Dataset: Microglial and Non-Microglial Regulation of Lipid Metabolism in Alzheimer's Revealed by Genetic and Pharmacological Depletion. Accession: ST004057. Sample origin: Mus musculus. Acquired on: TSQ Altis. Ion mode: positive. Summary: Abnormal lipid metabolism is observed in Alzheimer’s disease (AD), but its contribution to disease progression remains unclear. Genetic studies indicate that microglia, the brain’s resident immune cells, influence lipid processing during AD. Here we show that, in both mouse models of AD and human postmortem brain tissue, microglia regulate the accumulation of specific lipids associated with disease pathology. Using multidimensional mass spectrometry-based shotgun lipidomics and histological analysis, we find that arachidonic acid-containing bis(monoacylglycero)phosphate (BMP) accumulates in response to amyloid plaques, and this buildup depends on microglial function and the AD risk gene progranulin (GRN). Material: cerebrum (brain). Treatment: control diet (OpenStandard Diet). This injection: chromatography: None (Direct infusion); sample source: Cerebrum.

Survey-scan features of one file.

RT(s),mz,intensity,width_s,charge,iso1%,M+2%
4,584.5,2.0e5,4,-,-,-
4,598.9,1.8e5,3,-,-,-
5,821.6,1.4e5,10,-,-,-
5,594.1,1.2e5,5,-,-,-
5,727.8,8.2e4,6,-,-,-
7,535.3,1.2e6,3,-,-,-
7,727.1,6.4e4,6,-,-,-
7,550.3,3.0e5,3,-,-,-
7,723.9,1.6e5,5,1,66,-
7,705.8,8.2e4,7,-,-,-
7,541.7,7.6e4,4,-,-,-
9,627.1,6.4e5,4,-,-,-
9,701.8,1.1e5,4,-,-,-
10,747.8,1.2e5,3,-,-,-
